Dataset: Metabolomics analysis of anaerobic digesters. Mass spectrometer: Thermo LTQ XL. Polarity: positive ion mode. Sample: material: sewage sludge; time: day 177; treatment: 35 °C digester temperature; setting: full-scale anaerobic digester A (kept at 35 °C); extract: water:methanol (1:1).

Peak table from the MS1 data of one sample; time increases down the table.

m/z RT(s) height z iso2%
60.044 375 2.7e5 - -
326.378 375 1.2e5 1 -
476.305 375 3.0e4 - -
104.992 375 1.9e4 - -
114.091 375 1.5e4 - -
497.234 375 1.4e4 - -
101.071 376 2.0e5 - -
165.109 376 2.5e4 - -
136.940 376 1.3e4 - -
81.044 377 9.4e3 - -
286.310 377 8.4e3 - -
60.044 377 2.8e5 - -
326.067 378 1.0e4 - -
435.250 378 9.0e3 - -
143.081 378 7.7e3 - -
139.914 378 7.3e3 - -
114.091 379 2.0e4 - -
546.399 379 1.8e4 - -
360.222 379 1.4e4 - -
325.073 379 1.2e4 - -
225.054 379 8.0e3 - -
468.389 379 7.9e3 - -
391.284 379 7.6e3 - -
342.212 380 2.6e4 - -
60.063 380 1.2e4 - -
165.109 381 3.3e4 - -
459.351 381 1.5e4 - -
117.113 381 8.8e3 - -
356.388 382 1.8e4 - -
124.086 382 1.8e4 - -
381.152 382 1.2e4 - -
411.321 382 1.0e4 - -
117.113 382 8.5e3 - -
397.293 382 8.1e3 - -
95.060 382 7.9e3 - -
118.086 383 5.6e4 - -
332.331 383 3.5e4 1 -
270.315 383 1.8e4 - -
302.268 383 1.3e4 - -
282.048 383 1.2e4 - -
474.291 383 8.5e3 - -
101.071 384 3.6e5 - -
60.044 384 3.1e5 - -
231.251 384 1.3e4 - -
363.141 384 1.1e4 - -
113.071 384 9.8e3 - -
344.166 384 8.6e3 - -
223.074 384 8.2e3 - -
165.109 385 2.6e4 - -
111.066 385 2.6e4 - -
334.295 385 9.8e3 - -
326.067 385 8.7e3 - -
304.299 386 2.2e5 - -
406.202 386 1.0e5 1 -
463.302 386 9.1e3 - -
388.254 386 7.5e3 - -
287.116 387 5.1e4 - -
216.159 387 1.4e4 - -
274.212 387 8.3e3 - -
101.071 388 3.4e5 - -
60.044 388 3.0e5 - -
74.096 388 5.2e4 - -
305.303 388 3.3e4 - -
274.339 388 1.5e4 - -
274.237 388 1.3e4 - -
274.233 388 1.0e4 - -
274.309 388 7.4e3 - -
96.921 389 1.1e4 - -
274.294 390 2.0e4 - -
112.888 390 1.1e4 - -
274.311 390 1.0e4 - -
274.228 390 8.0e3 - -
300.289 392 1.3e5 1 -
230.247 392 7.4e4 - -
274.258 392 4.5e4 - -
274.288 392 4.0e4 - -
112.895 392 2.2e4 - -
274.238 392 1.9e4 - -
274.208 392 1.6e4 - -
111.066 392 1.2e4 - -
491.320 392 1.2e4 - -
274.280 393 1.1e5 1 84
358.342 393 4.3e4 1 -
521.335 393 9.4e3 - -
274.260 394 5.0e4 - -
274.284 394 4.6e4 - -
274.142 394 2.0e4 1 -
274.249 394 1.4e4 - -
81.044 394 9.8e3 - -
274.265 395 1.1e5 - -
275.271 395 3.6e4 - -
165.109 396 2.8e4 - -
520.331 396 2.8e4 - -
151.096 396 9.0e3 - -
318.279 396 8.3e3 - -
60.044 397 3.1e5 - -
368.425 397 3.2e4 - -
322.054 397 1.0e4 - -
286.273 397 9.0e3 - -
272.258 398 4.9e4 1 45
274.287 398 3.7e4 - -
274.291 398 2.7e4 - -
391.353 398 1.1e4 - -
277.284 398 7.7e3 - -
359.371 398 7.4e3 - -
407.206 399 1.5e4 - -
274.302 399 1.4e4 - -
114.091 399 1.2e4 - -
274.245 399 1.2e4 - -
274.241 399 1.1e4 - -
303.308 400 1.1e4 - -
256.257 400 9.2e3 - -
340.394 400 7.9e3 - -
212.118 400 7.7e3 - -
258.242 401 2.0e4 - -
330.311 401 1.8e4 - -
274.247 401 1.4e4 - -
369.428 401 1.0e4 - -
527.384 401 9.9e3 - -
585.286 401 9.1e3 - -
165.109 402 3.4e4 - -
541.261 402 9.4e3 - -
195.122 402 8.5e3 - -
286.119 403 1.2e4 - -
316.321 403 8.0e3 - -
518.316 403 7.8e3 - -
312.362 403 7.3e3 - -
284.098 404 3.8e4 - -
199.180 404 1.2e4 - -
614.447 404 9.5e3 - -
527.885 404 8.2e3 - -
111.066 405 1.9e4 - -
164.115 405 8.8e3 - -
246.242 405 9.1e4 1 -
258.279 405 2.3e4 - -
284.331 405 1.9e4 - -
585.425 405 1.1e4 2 -
556.405 405 1.0e4 - -
81.044 405 9.8e3 - -
242.284 406 1.5e5 1 -
164.106 406 1.4e4 - -
435.250 406 1.1e4 - -
373.350 406 9.1e3 - -
332.279 406 8.5e3 - -
60.044 407 3.3e5 - -
165.109 407 4.3e4 - -
69.044 407 3.3e4 - -
498.363 407 8.9e3 - -
415.324 407 8.3e3 - -
287.116 408 5.0e4 1 -
356.352 408 2.1e4 - -
114.893 408 9.8e3 - -
399.358 408 8.7e3 - -
429.318 409 5.9e4 - -
546.399 409 1.8e4 - -
394.250 409 1.2e4 - -
326.067 409 1.2e4 - -
330.336 410 3.7e4 1 -
328.321 410 2.6e4 1 -
358.367 410 2.2e4 - -
112.895 410 2.1e4 - -
256.299 410 1.4e4 - -
536.327 410 1.1e4 - -
397.294 410 8.0e3 - -
362.326 411 3.0e4 1 -
120.966 412 1.4e4 - -
321.151 412 7.3e3 - -
371.265 413 6.3e4 - -
260.221 413 1.4e4 - -
287.116 414 5.1e4 - -
164.106 414 2.1e4 - -
325.227 414 2.1e4 - -
79.989 415 2.5e5 - -
393.247 415 3.8e4 - -
228.268 415 2.9e4 - -
564.357 415 2.4e4 1 -
409.220 415 2.1e4 - -
430.321 415 1.9e4 - -
515.390 415 9.1e3 - -
123.091 415 2.2e5 - -
218.211 415 5.4e4 - -
302.305 415 4.4e4 - -
214.252 415 2.3e4 - -
372.268 415 1.4e4 - -
411.321 415 8.6e3 - -
344.166 416 9.8e3 - -
82.052 417 7.8e3 - -
314.268 418 1.4e4 - -
216.232 418 9.9e3 - -
225.134 418 8.3e3 - -
200.237 419 1.1e5 1 -
165.109 419 5.0e4 - -
176.139 419 2.6e4 - -
276.280 419 1.8e4 - -
370.331 419 1.0e4 - -
590.425 419 8.8e3 - -
260.258 420 5.4e4 - -
246.206 421 1.6e5 - -
153.090 421 9.5e3 - -
74.096 422 5.5e4 - -
372.347 422 3.3e4 - -
117.113 422 1.3e4 - -
111.066 422 1.1e4 - -
394.352 422 8.4e3 - -
364.091 422 8.0e3 - -
382.028 422 7.6e3 - -
186.221 423 9.0e4 1 -
244.227 423 5.8e4 - -
287.116 423 5.6e4 - -
289.256 423 2.1e4 - -
435.250 423 1.0e4 - -
324.277 424 9.1e3 - -
245.230 425 8.9e3 - -
316.196 426 8.5e3 - -
102.074 427 2.2e4 - -
302.268 427 1.8e4 - -
231.244 427 8.0e3 - -
334.295 428 5.6e4 1 -
704.502 428 1.4e4 - -
146.093 428 9.2e3 - -
60.044 429 3.9e5 - -
123.091 429 2.5e5 - -
608.383 429 2.5e4 - -
337.125 430 9.3e3 - -
321.152 431 1.6e4 - -
629.313 431 1.3e4 - -
288.253 432 1.3e5 - -
130.158 433 2.3e5 1 -
165.109 433 6.0e4 - -
202.216 433 2.8e4 - -
286.119 433 2.1e4 - -
230.243 433 2.0e4 - -
199.038 433 7.6e3 - -
382.028 434 1.2e4 - -
286.106 434 9.9e3 - -
204.141 434 9.7e3 - -
114.893 434 8.3e3 - -
207.159 434 7.8e3 - -
79.989 435 3.2e5 - -
360.736 435 1.6e4 - -
104.992 435 1.2e4 - -
258.242 435 1.1e4 - -
624.379 435 9.2e3 - -
398.001 435 9.2e3 - -
319.115 436 4.5e4 - -
274.237 436 2.2e4 - -
345.188 436 1.6e4 - -
356.352 436 9.3e3 - -
130.158 437 2.0e5 - -
325.073 438 1.6e4 - -
306.263 438 1.6e4 - -
102.074 440 2.4e4 - -
114.091 440 1.8e4 - -
178.125 440 1.2e4 - -
459.350 440 1.1e4 - -
60.044 441 3.7e5 - -
267.172 441 7.9e3 - -
287.116 441 7.3e4 - -
720.468 441 1.3e4 - -
199.038 441 8.6e3 - -
698.485 442 2.3e4 - -
174.185 442 1.0e4 - -
391.284 442 9.5e3 - -
361.228 443 4.3e4 - -
753.435 443 3.8e4 - -
652.411 443 2.1e4 - -
755.431 443 1.2e4 1 -
717.467 444 3.4e5 1 8
340.259 444 6.9e4 2 -
298.185 444 3.7e4 - -
194.710 444 7.5e3 - -
737.564 445 1.4e5 1 -
698.987 445 2.0e4 - -
81.044 445 1.4e4 - -
287.116 446 9.2e4 - -
165.109 446 7.3e4 - -
361.730 446 2.4e4 - -
399.357 446 1.7e4 - -
482.404 446 1.2e4 - -
673.339 446 1.2e4 - -
398.002 446 1.1e4 - -
754.437 447 1.5e4 - -
704.500 447 1.5e4 - -
260.222 447 1.5e4 - -
780.453 447 1.3e4 - -
196.952 447 9.2e3 - -
302.207 447 7.6e3 - -
719.461 448 1.9e4 - -
164.115 448 1.2e4 - -
101.073 448 9.1e3 - -
358.269 449 9.9e3 - -
112.896 449 1.4e4 - -
286.121 449 1.3e4 - -
146.093 449 1.2e4 - -
364.091 449 1.2e4 - -
194.708 449 7.4e3 - -
118.086 450 1.6e4 - -
279.170 451 1.8e4 - -
146.980 451 9.6e3 - -
199.180 451 8.4e3 - -
60.044 452 4.0e5 - -
79.989 452 3.6e5 - -
244.227 452 3.1e4 - -
360.737 452 1.0e4 - -
289.113 452 8.4e3 - -
503.376 453 1.3e4 - -
482.405 453 1.1e4 - -
262.201 454 1.3e4 - -
114.892 454 9.5e3 - -
165.109 455 8.1e4 - -
197.164 455 1.1e4 - -
302.305 456 1.5e4 - -
590.425 456 8.6e3 - -
739.572 457 2.0e4 - -
155.154 458 3.1e4 - -
289.096 458 2.4e4 - -
325.073 458 1.2e4 - -
158.012 458 1.1e4 - -
326.067 458 1.0e4 - -
526.431 458 7.6e3 - -
246.242 458 2.2e4 - -
378.321 458 1.6e4 - -
696.437 458 1.3e4 - -
225.134 458 7.6e3 - -
507.328 459 1.1e4 - -
83.060 459 1.1e4 - -
247.209 460 2.4e4 - -
189.032 460 7.9e3 - -
343.295 461 8.3e3 - -
717.489 462 1.9e4 1 -
144.080 462 1.4e4 - -
161.107 462 1.3e4 - -
88.075 463 7.6e4 - -
112.895 464 2.7e4 - -
95.060 464 1.1e4 - -
379.248 465 1.9e4 - -
411.321 465 1.3e4 - -
715.474 465 8.7e3 - -
315.227 465 7.4e3 - -
81.987 466 2.2e4 - -
373.280 466 1.5e4 - -
96.921 466 1.1e4 - -
232.190 466 1.0e4 - -
328.320 466 7.7e3 - -
64.015 466 2.1e5 - -
165.109 466 1.0e5 - -
164.079 467 8.7e3 - -
164.140 467 7.5e3 - -
164.106 468 3.0e4 - -
389.713 468 1.0e4 - -
96.921 468 1.0e4 - -
60.044 469 4.0e5 - -
74.096 469 7.9e4 - -
419.276 469 1.5e4 - -
111.091 469 1.5e4 - -
212.086 469 7.8e3 - -
79.989 470 4.1e5 - -
64.015 470 2.6e5 - -
88.075 470 8.8e4 - -
164.107 470 3.7e4 - -
243.287 470 1.2e4 - -
180.978 470 1.0e4 - -
145.097 470 9.3e3 - -
438.378 470 8.8e3 - -
100.112 470 7.8e3 - -
356.351 472 7.8e3 - -
104.992 474 1.4e4 - -
288.191 474 7.3e3 - -
344.254 475 1.3e4 - -
60.044 476 3.8e5 - -
401.261 476 2.7e4 2 -
178.122 476 1.9e4 - -
263.142 476 1.0e4 - -
288.117 476 1.1e4 - -
411.726 477 1.4e4 - -
146.093 477 1.3e4 - -
112.895 478 1.8e4 - -
619.414 478 9.6e3 - -
164.120 478 8.6e3 - -
79.989 479 4.0e5 - -
180.138 479 3.7e4 - -
81.987 479 2.0e4 - -
60.044 480 3.4e5 1 -
95.060 480 1.0e4 - -
655.486 481 1.3e4 - -
289.113 481 8.7e3 - -
304.248 482 1.6e4 - -
178.125 482 1.3e4 - -
245.185 483 7.3e4 - -
433.739 483 1.2e4 - -
104.107 483 7.5e3 - -
64.015 484 2.5e5 - -
453.343 484 7.4e4 2 -
472.315 484 5.4e4 2 -
109.076 484 3.1e4 - -
423.275 484 2.1e4 - -
483.312 484 1.2e4 - -
150.094 484 8.1e3 - -
500.379 485 3.6e4 1 -
442.326 485 1.1e4 - -
